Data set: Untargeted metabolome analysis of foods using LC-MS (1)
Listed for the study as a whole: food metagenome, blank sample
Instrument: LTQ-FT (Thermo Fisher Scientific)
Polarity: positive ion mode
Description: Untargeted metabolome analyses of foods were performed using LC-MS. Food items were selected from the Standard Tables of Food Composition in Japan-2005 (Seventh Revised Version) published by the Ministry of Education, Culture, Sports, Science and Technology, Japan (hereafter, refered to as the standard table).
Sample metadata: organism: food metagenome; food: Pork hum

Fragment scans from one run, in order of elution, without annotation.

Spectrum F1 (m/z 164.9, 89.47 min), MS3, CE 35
(147.0 100); (129.0 20); (69.2 3)

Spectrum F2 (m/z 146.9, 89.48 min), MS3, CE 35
(68.8 100); (128.7 70); (103.0 6)

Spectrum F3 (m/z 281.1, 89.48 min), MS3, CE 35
(263.2 100); (272.3 49); (98.7 18); (188.3 17); (253.2 15); (111.0 13); (245.3 12); (167.3 11); (246.1 11); (225.1 9); (178.9 8); (185.1 7); (183.0 6); (193.1 6); (221.2 6); (139.3 6); (239.0 6)

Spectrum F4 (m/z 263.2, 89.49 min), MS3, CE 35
(245.2 100); (94.9 12); (140.9 11); (175.3 9); (163.1 7); (193.2 7); (151.1 7); (137.4 6); (213.5 5); (97.1 4); (161.2 4); (149.0 4)

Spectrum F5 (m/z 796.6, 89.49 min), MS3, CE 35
(353.7 100); (780.2 63); (778.5 47); (355.4 17); (456.1 16); (510.6 10)

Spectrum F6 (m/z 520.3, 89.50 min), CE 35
(502.5 100); (184.1 15)

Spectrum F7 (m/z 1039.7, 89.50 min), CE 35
(520.5 100); (502.5 46); (623.5 9); (534.4 6); (980.5 3); (443.4 2); (648.6 2); (477.4 1); (605.3 1)

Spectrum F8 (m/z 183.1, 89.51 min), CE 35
(164.9 100); (146.8 48); (129.0 9); (111.0 1)

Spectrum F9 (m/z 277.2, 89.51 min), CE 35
(259.3 100); (149.0 48); (241.2 36); (135.0 29); (121.1 26); (163.0 22); (221.1 19); (235.3 18); (177.2 14); (181.1 13); (205.1 12); (159.1 11); (161.0 9); (207.3 9); (195.2 9); (92.9 9); (136.9 8); (185.1 8); (167.0 8); (231.1 7); (94.7 7); (173.1 6)

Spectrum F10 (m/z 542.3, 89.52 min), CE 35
(483.4 100); (459.3 3); (442.5 2); (446.3 1)

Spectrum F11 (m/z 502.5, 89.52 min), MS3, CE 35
(443.3 100); (307.3 3); (181.1 2); (443.9 2); (245.5 2); (152.9 1); (289.2 1); (183.8 1); (222.3 1)

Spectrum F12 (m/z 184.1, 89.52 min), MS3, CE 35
(86.0 100); (125.0 26); (166.0 25)

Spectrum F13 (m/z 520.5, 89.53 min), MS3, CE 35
(502.5 100); (184.0 14)

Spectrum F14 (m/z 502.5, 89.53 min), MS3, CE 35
(443.4 100); (215.0 15)

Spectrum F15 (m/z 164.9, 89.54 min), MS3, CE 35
(147.0 100); (129.0 44); (110.7 3); (147.6 1); (86.5 1)

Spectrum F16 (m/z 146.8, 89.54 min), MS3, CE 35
(68.9 100); (128.9 31); (111.0 23); (100.7 6)

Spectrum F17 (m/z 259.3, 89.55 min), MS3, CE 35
(241.1 100); (185.0 60); (213.2 37); (145.0 37); (159.0 35); (106.9 22); (121.1 13); (117.1 9); (147.2 9); (161.0 8); (201.2 8); (119.0 8); (162.9 8); (108.9 7); (249.6 7); (199.1 6); (217.2 6); (231.2 5); (189.2 5); (174.9 4); (130.9 4)

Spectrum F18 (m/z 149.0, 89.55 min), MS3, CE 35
(106.7 100); (92.9 75); (86.3 48)

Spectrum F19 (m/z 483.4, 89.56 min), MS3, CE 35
(337.5 100); (146.8 41); (359.3 26); (466.1 6)

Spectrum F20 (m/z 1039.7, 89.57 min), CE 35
(520.4 100); (502.4 35); (534.5 13); (623.3 12); (980.6 4)

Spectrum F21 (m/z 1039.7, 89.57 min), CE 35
(520.4 100); (502.4 48); (521.4 35); (503.5 13); (623.0 8); (624.8 6); (1022.4 5); (534.4 4); (1019.9 4); (981.5 2); (624.2 2); (535.8 1)

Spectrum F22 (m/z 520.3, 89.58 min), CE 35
(503.5 100); (504.5 75); (184.1 15); (185.1 4); (337.4 2); (277.4 1); (444.3 1)

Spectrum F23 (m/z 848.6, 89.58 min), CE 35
(830.6 100); (812.6 31); (730.6 30); (831.5 19); (794.6 14); (726.9 13); (690.6 10); (829.6 9); (699.4 7); (295.2 5); (434.3 5); (588.5 4); (265.3 3); (536.3 3); (578.2 2); (708.6 2); (672.8 2); (712.6 2); (558.6 2); (748.9 2); (504.7 2); (363.1 2)

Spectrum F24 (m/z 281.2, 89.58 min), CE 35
(263.2 100); (245.3 26); (223.3 8); (225.2 8); (183.1 7); (239.3 5); (197.1 5); (211.1 4); (169.1 4); (167.0 4); (175.1 3); (205.3 3); (207.2 3); (221.3 3); (185.2 3); (147.1 2); (154.9 2); (250.1 2); (137.1 2); (165.1 2); (150.9 2); (189.0 2)

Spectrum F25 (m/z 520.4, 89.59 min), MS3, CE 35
(502.5 100); (184.1 80); (261.5 7)

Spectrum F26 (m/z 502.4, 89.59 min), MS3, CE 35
(443.3 100); (263.0 12); (135.5 7); (240.1 3)

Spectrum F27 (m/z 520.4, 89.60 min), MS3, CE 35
(502.1 100); (502.8 93); (183.9 29)

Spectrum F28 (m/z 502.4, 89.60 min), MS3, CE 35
(443.4 100); (456.5 26); (418.8 15)

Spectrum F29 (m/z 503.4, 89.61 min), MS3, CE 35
(444.4 100); (445.5 21); (443.3 11); (188.2 3); (163.0 3); (290.3 2); (320.5 2); (279.2 2); (163.9 2); (264.1 1)

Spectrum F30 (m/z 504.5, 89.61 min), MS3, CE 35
(445.3 100); (444.1 24); (263.3 19); (417.2 5); (486.2 4); (321.0 3); (245.0 2); (309.3 1)
